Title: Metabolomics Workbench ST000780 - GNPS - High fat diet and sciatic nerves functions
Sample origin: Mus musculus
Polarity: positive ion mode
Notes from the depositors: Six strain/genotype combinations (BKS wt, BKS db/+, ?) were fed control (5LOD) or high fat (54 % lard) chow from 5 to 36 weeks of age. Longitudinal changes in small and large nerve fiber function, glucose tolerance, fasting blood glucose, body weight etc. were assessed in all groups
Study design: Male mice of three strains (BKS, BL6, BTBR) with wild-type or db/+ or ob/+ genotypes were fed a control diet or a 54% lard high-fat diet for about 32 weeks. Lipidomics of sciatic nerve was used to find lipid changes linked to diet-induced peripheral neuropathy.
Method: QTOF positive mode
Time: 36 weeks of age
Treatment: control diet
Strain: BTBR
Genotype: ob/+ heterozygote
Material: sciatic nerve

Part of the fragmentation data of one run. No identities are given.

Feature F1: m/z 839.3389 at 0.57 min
mz,intensity
425.138,31
453.168,100
839.336,12

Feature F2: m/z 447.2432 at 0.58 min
mz,intensity
59.063,24
60.063,4
60.069,3
105.068,9
120.094,10
133.059,4
195.038,8
253.091,7
281.143,9
416.204,13
416.227,8
429.186,9
430.185,34
447.244,100

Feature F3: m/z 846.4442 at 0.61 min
mz,intensity
119.086,12
135.081,3
281.139,7
415.211,100
432.238,43
846.440,17

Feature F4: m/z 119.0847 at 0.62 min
mz,intensity
51.026,7
59.052,13
59.062,4
60.048,15
65.041,18
77.040,26
78.049,8
91.057,46
103.052,7
103.057,6
104.066,13
115.053,8
117.078,6
119.088,100

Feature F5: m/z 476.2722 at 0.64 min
mz,intensity
59.064,17
60.065,6
62.064,1
119.086,9
119.106,1
135.084,9
281.139,3
415.184,2
415.208,26
415.238,4
417.227,6
459.217,6
459.286,6
476.271,100

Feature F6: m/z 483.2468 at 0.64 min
mz,intensity
69.047,36
119.085,15
133.086,1
135.082,6
196.036,2
281.132,5
415.215,28
415.247,3
483.247,100

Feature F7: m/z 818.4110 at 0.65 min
mz,intensity
119.085,10
135.081,3
281.138,5
387.181,21
404.209,9
415.210,100
432.238,42
818.404,23

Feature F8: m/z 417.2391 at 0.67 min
mz,intensity
91.057,4
117.074,2
118.079,2
119.086,100
120.090,70
121.093,18
133.068,2
135.081,8
136.085,5
137.088,3
283.146,3
399.213,3

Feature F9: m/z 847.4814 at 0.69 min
mz,intensity
119.086,17
120.089,4
135.080,5
281.138,9
282.142,4
295.118,2
415.212,100
416.216,98
432.238,46
433.242,46

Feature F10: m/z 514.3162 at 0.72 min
mz,intensity
55.057,2
83.087,4
100.114,40
119.087,19
135.081,4
281.140,4
415.213,30
512.677,2
514.316,100

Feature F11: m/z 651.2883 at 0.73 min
mz,intensity
116.969,5
195.037,29
237.084,100
337.105,10
437.195,7
453.170,6
456.182,2
457.181,3
651.282,11

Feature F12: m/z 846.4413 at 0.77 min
mz,intensity
119.086,10
135.081,3
281.139,6
415.212,100
432.239,35
846.441,12

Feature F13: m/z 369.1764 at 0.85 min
mz,intensity
83.050,11
175.016,7
196.170,5
213.193,4
227.048,4
257.054,13
313.119,100
334.208,3
351.263,2
352.247,2
352.275,4

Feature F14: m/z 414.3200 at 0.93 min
mz,intensity
85.029,4
88.077,2
107.087,2
119.086,39
129.056,2
133.065,4
135.080,9
207.105,2
211.206,3
232.981,2
247.132,2
263.128,18
397.202,43
414.322,100

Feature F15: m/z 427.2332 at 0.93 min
mz,intensity
59.063,37
89.061,2
131.084,2
133.088,2
134.087,2
159.079,3
232.994,6
283.178,5
284.192,7
307.196,3
346.280,2
354.213,3
410.318,20
427.234,100

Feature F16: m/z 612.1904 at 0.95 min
mz,intensity
117.011,5
407.005,6
453.166,2
509.087,4
539.099,16
565.154,19
595.162,100
612.189,40

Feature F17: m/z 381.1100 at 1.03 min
mz,intensity
104.994,2
172.946,8
195.040,4
214.961,7
260.976,2
381.111,100

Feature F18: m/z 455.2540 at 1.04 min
mz,intensity
59.062,41
263.125,2
282.280,2
283.285,5
335.047,2
395.286,2
397.326,2
401.978,1
455.256,100

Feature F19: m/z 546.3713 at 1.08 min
mz,intensity
121.067,8
133.088,6
173.153,4
207.995,11
333.718,3
339.290,10
361.276,7
366.160,6
449.383,4
459.258,6
466.397,4
474.794,9
537.859,32
546.377,100

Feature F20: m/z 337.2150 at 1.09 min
mz,intensity
59.062,81
98.976,8
161.092,13
162.104,14
201.050,30
216.942,9
216.954,3
216.967,3
222.130,3
279.089,32
279.101,26
281.339,14
295.187,4
337.217,100

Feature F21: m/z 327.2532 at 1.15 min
mz,intensity
77.038,13
95.085,11
98.983,13
119.086,32
152.062,18
153.068,20
168.053,7
174.991,11
215.029,36
220.115,8
233.033,9
251.050,11
310.202,7
327.251,100

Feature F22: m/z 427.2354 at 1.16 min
mz,intensity
59.064,44
100.112,1
119.088,3
261.911,4
324.325,14
367.243,7
369.346,2
410.300,16
427.237,100

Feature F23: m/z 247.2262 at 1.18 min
mz,intensity
57.070,7
71.084,2
71.089,7
83.050,3
85.103,11
89.063,6
91.068,3
107.083,9
176.147,18
212.140,4
230.145,40
230.169,22
247.223,100

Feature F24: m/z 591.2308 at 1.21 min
mz,intensity
116.968,11
133.083,2
195.036,100
247.206,2
397.297,3
408.255,7
495.173,5
531.235,3
532.253,20
582.391,6
591.233,16

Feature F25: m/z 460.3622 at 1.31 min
mz,intensity
88.077,69
119.085,18
133.066,4
135.084,6
193.123,6
233.148,7
251.168,10
288.267,7
415.214,37
419.183,11
419.202,3
442.283,5
443.266,7
460.364,100

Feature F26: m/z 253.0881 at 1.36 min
mz,intensity
59.063,41
88.937,5
114.952,4
116.968,60
134.977,6
195.036,100
253.091,12

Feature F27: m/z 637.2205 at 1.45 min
mz,intensity
59.062,15
133.086,2
134.089,1
292.235,2
310.203,1
349.171,3
443.235,2
517.367,2
533.201,1
574.244,2
595.394,2
619.426,1
620.439,8
637.219,100

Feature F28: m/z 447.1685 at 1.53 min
mz,intensity
147.119,5
177.033,3
195.035,2
223.055,5
259.015,8
267.164,67
268.172,4
285.174,16
327.184,35
345.198,3
387.197,3
387.218,5
391.110,10
447.171,100

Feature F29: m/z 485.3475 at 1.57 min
mz,intensity
59.061,1
71.088,7
120.089,5
133.087,5
165.095,6
173.088,8
267.172,7
359.207,11
425.144,9
435.254,3
485.353,100

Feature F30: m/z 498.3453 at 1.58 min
mz,intensity
86.097,1
125.005,1
167.070,2
184.072,31
185.075,15
186.080,13
315.286,2
344.933,1
372.974,16
385.009,3
390.983,3
403.019,2
480.343,10
498.346,100

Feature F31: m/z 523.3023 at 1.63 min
mz,intensity
124.999,3
184.073,100
185.076,29
195.037,9
505.346,11
523.302,66

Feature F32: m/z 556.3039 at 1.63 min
mz,intensity
89.060,14
133.086,28
177.112,14
221.138,3
265.163,3
283.174,4
327.200,5
371.228,100
415.285,6
539.416,15
554.668,3
556.304,5

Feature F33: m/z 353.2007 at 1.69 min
mz,intensity
59.060,3
148.888,8
195.037,3
232.985,29
250.996,3
293.004,16
293.178,100
311.194,6
336.219,3

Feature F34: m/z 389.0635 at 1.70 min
mz,intensity
116.968,33
134.979,4
195.037,100
371.055,19
389.066,6

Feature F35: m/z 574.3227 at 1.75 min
mz,intensity
119.086,31
133.065,2
271.134,5
275.146,2
289.146,6
421.207,16
423.224,15
539.281,8
557.290,100
574.320,31

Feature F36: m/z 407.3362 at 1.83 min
mz,intensity
89.061,11
133.086,20
149.022,15
195.035,17
195.124,9
224.062,18
239.147,38
240.078,10
281.052,10
282.053,11
344.193,8
347.186,100
349.169,17
349.219,20

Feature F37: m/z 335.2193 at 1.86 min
mz,intensity
195.043,2
221.085,3
222.795,2
222.902,3
227.179,4
249.823,2
250.058,2
335.219,100

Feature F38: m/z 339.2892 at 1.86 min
mz,intensity
55.056,4
98.978,18
114.963,4
116.968,4
158.996,30
177.006,7
192.037,3
195.039,21
196.918,7
219.020,15
279.046,4
296.273,6
321.246,7
339.289,100

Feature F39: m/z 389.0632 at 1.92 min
mz,intensity
116.968,30
134.979,4
195.036,100
371.053,17
389.068,7

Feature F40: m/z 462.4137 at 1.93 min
mz,intensity
59.062,11
83.088,11
100.112,100
268.165,10
290.277,23
308.289,25
325.045,11
343.192,10
343.212,21
402.206,53
402.228,56
427.301,30
429.104,13
444.298,43

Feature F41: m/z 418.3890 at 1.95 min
mz,intensity
97.104,2
100.112,7
111.115,2
291.267,5
309.282,15
383.315,100
401.330,17
418.392,9

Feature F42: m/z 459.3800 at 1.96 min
mz,intensity
59.063,44
195.033,6
319.196,3
338.958,1
401.214,3
459.381,100

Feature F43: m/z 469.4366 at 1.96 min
mz,intensity
55.059,4
83.089,12
89.061,5
100.114,74
116.970,13
177.111,11
195.036,74
283.186,6
284.166,6
284.185,15
328.301,20
425.224,7
452.361,10
469.436,100

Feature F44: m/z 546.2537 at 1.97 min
mz,intensity
161.963,9
179.986,2
195.037,11
195.053,2
321.202,4
444.204,4
449.397,6
457.198,12
457.215,6
487.268,3
503.214,19
518.250,20
529.361,2
546.252,100

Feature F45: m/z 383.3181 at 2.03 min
mz,intensity
59.061,28
67.056,15
81.068,20
91.065,13
95.086,13
116.971,15
119.088,98
123.115,10
130.937,21
172.982,24
180.986,24
207.096,20
281.288,23
309.282,100

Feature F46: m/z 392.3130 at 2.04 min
mz,intensity
81.019,4
113.059,6
149.027,5
150.030,4
192.140,5
250.181,2
262.178,38
271.942,2
276.194,11
319.302,3
320.931,3
357.274,4
374.306,5
392.312,100

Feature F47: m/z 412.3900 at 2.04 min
mz,intensity
59.062,100
100.113,15
146.872,2
217.021,2
218.027,3
232.983,12
293.012,5
336.320,4
352.046,4
354.333,3
395.272,6
412.387,90

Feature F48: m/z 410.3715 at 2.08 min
mz,intensity
59.063,51
113.132,1
115.076,2
149.024,24
167.035,2
253.223,2
261.144,1
352.318,1
393.227,7
393.245,3
393.316,2
410.373,100

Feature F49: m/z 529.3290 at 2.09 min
mz,intensity
104.109,8
134.098,2
162.943,3
327.295,6
329.197,4
329.220,4
330.209,6
433.196,8
456.125,4
470.270,4
492.274,3
492.350,9
499.797,10
529.331,100

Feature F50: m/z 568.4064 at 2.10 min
mz,intensity
104.107,2
184.073,12
492.344,8
510.355,100
568.406,10

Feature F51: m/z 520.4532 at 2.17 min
mz,intensity
55.055,1
89.060,2
100.114,18
239.153,1
313.122,2
421.338,1
447.191,2
503.280,2
520.458,100

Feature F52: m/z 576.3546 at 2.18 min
mz,intensity
119.086,44
133.066,8
235.148,2
263.129,17
307.118,5
397.202,16
411.181,8
531.273,100

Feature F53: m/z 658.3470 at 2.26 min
mz,intensity
116.968,8
133.085,6
134.979,3
177.113,2
195.036,100
292.302,3
317.303,2
446.286,2
459.281,6
464.317,58
475.349,6
538.250,7
641.481,7
658.338,83

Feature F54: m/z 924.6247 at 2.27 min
mz,intensity
195.122,35
217.014,3
377.326,69
394.353,100
411.047,8
412.051,2
412.069,3
531.276,8
608.298,3
802.476,3
862.463,3
924.614,13

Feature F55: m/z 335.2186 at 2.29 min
mz,intensity
57.070,1
71.089,1
72.092,1
149.035,1
195.037,1
226.222,2
248.226,2
300.262,12
318.262,1
318.287,4
335.218,100

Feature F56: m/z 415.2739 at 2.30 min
mz,intensity
119.086,3
281.182,4
295.195,100
296.205,3
303.084,4
313.205,13
355.217,19
355.255,3
373.230,3

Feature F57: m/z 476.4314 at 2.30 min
mz,intensity
100.113,20
195.038,6
295.197,46
295.272,7
296.199,100
313.203,9
314.212,19
355.215,18
356.222,45
374.222,7
416.239,13
416.289,23
459.284,13
476.434,65

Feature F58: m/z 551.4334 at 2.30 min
mz,intensity
119.086,26
120.090,11
121.094,5
133.063,7
237.163,10
238.167,9
279.126,6
295.198,43
310.136,7
414.196,7
464.318,6
491.240,7
534.288,100
551.440,25

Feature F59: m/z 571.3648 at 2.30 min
mz,intensity
116.967,11
195.035,100
217.018,23
314.989,18
371.241,6
372.249,5
377.253,7
377.273,8
508.271,23
508.302,8
511.206,48
511.247,7
513.268,6
554.437,9

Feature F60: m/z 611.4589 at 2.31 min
mz,intensity
295.194,95
313.203,25
355.210,5
355.227,7
355.256,5
356.079,3
483.285,3
489.231,6
491.232,14
524.374,4
551.276,5
551.435,100
569.433,7
611.466,47

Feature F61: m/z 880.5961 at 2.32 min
mz,intensity
119.085,5
151.095,5
263.128,2
307.119,3
333.299,3
350.326,11
397.200,8
411.183,3
531.274,100
548.302,45
818.529,4
880.592,26

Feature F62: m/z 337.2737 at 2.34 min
mz,intensity
59.063,28
69.071,5
116.965,6
126.091,5
195.036,14
196.045,7
201.046,16
216.949,17
237.081,4
256.959,5
277.013,5
277.036,8
279.093,100
337.278,36

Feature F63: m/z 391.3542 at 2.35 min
mz,intensity
59.063,69
71.086,4
113.132,5
116.968,11
149.024,100
167.035,16
195.036,18
196.040,15
197.041,18
279.157,8
309.135,5
373.064,11
374.228,4
391.353,78

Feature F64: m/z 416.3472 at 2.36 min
mz,intensity
59.063,95
100.112,18
199.075,15
283.260,43
295.197,39
296.198,100
299.157,19
343.128,22
356.220,25
399.212,18
399.249,40
399.330,36
399.349,20
416.347,73

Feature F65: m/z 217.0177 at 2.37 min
mz,intensity
98.977,10
128.066,1
158.014,11
217.019,100

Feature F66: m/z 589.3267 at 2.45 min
mz,intensity
59.062,16
263.128,1
306.249,1
307.247,1
427.003,1
459.302,5
485.239,1
526.279,1
530.214,1
531.280,1
571.340,1
571.363,1
587.446,2
589.327,100

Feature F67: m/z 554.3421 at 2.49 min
mz,intensity
155.010,11
195.038,9
207.031,10
223.062,24
267.001,22
281.051,28
355.069,68
369.338,98
371.100,87
449.291,9
449.311,17
494.171,13
536.336,22
554.347,100

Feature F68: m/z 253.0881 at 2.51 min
mz,intensity
59.062,37
88.936,3
114.952,4
116.968,67
134.979,4
152.988,2
195.036,100
253.089,13

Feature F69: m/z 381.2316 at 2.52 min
mz,intensity
321.210,100
322.211,3
339.221,11
381.231,11

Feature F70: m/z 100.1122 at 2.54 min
mz,intensity
53.042,3
55.057,100
59.061,3
83.087,73
100.115,54

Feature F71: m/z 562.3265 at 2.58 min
mz,intensity
104.105,5
119.087,15
133.066,4
133.101,12
263.132,5
277.142,3
425.200,4
447.229,3
502.187,4
502.268,5
503.249,12
503.270,16
545.290,62
562.321,100

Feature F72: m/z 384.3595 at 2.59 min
mz,intensity
55.054,3
59.063,100
88.079,3
89.092,6
100.114,5
100.120,3
103.079,7
163.114,8
175.145,4
267.224,2
288.938,10
349.204,3
367.222,17
367.263,15

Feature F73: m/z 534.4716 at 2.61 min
mz,intensity
83.088,2
100.112,20
119.081,2
239.145,6
309.221,7
310.214,3
397.032,3
534.469,100

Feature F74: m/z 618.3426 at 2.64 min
mz,intensity
88.076,12
119.086,15
133.066,5
199.111,4
235.146,3
263.132,7
307.124,5
397.196,6
411.179,8
531.272,71
556.161,2
558.205,2
601.353,2
618.344,100

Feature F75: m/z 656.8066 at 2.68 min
mz,intensity
337.027,2
394.088,2
525.180,3
526.179,4
527.185,8
581.240,10
582.245,11
583.249,42
637.303,27
638.305,3
639.313,100
640.311,12
654.329,4
656.810,6

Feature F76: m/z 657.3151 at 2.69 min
mz,intensity
527.186,4
528.188,7
581.245,5
582.244,3
583.247,12
584.251,31
637.301,7
638.311,7
639.312,7
640.314,100

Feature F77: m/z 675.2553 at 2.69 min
mz,intensity
267.123,21
323.187,19
324.186,16
416.181,15
434.192,14
472.246,15
489.247,14
490.253,16
528.306,27
545.314,15
546.316,47
602.375,24
658.447,16
675.262,100

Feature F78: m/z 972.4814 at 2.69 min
mz,intensity
525.180,2
581.242,18
637.306,100
654.331,25
972.482,18

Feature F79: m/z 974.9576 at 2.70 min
mz,intensity
525.179,3
581.247,19
582.235,3
637.305,100
638.306,9
639.307,6
640.318,4
654.332,7
655.335,3
659.286,82
660.288,2
966.447,2
974.958,42

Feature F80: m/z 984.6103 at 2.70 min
mz,intensity
581.242,11
637.306,100
654.331,49
984.611,4

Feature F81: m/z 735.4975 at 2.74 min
mz,intensity
295.194,88
313.205,14
339.226,4
353.268,12
369.229,38
387.240,38
405.206,26
461.282,8
551.432,2
607.462,42
625.468,69
643.480,5
662.417,5
699.507,100

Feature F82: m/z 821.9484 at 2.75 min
mz,intensity
353.263,2
525.174,2
581.245,13
637.304,75
638.312,4
654.330,18
656.808,19
659.286,100
660.292,4
821.938,12

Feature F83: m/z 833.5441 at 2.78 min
mz,intensity
195.036,22
196.037,5
503.119,3
503.171,4
503.273,42
503.773,4
563.258,3
668.406,100
668.906,9
668.928,4
743.336,10
817.361,17
817.392,8
833.540,16

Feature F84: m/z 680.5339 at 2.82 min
mz,intensity
239.237,9
240.241,12
313.274,49
314.277,58
315.281,35
331.283,63
332.288,100
333.290,63
348.310,38
349.315,49
350.259,61
350.317,33
515.397,64
680.535,10

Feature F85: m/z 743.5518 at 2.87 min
mz,intensity
175.047,3
217.019,5
353.267,4
371.266,3
395.262,3
411.048,3
412.054,4
413.179,3
413.224,5
413.268,100
609.508,4
646.503,3
683.526,16
743.550,23

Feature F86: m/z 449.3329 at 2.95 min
mz,intensity
59.063,100
116.969,17
195.034,16
237.083,2
244.830,8
255.005,16
295.318,9
329.923,3
346.925,7
388.956,11
430.992,5
431.022,12

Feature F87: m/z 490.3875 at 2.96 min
mz,intensity
100.113,29
176.988,4
195.039,4
294.315,5
295.195,13
296.198,20
325.209,4
367.323,6
429.268,17
430.256,27
447.280,100
472.333,5
473.299,6
490.389,51

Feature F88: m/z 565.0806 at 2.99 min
mz,intensity
116.968,3
195.035,20
268.949,3
311.001,4
329.006,11
353.043,3
371.053,100
443.224,3
444.222,8
466.320,2
504.271,2
505.281,14
565.082,11

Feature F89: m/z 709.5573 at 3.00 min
mz,intensity
353.266,26
379.282,100
700.932,3
709.563,6

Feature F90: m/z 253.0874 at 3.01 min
mz,intensity
59.063,37
114.952,2
116.968,66
134.979,6
152.989,3
195.037,100
253.091,9

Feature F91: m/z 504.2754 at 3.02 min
mz,intensity
174.125,2
174.948,2
195.038,3
310.307,2
339.286,5
353.263,3
387.202,4
414.844,8
443.226,49
444.230,3
461.241,7
469.351,3
487.264,8
504.281,100
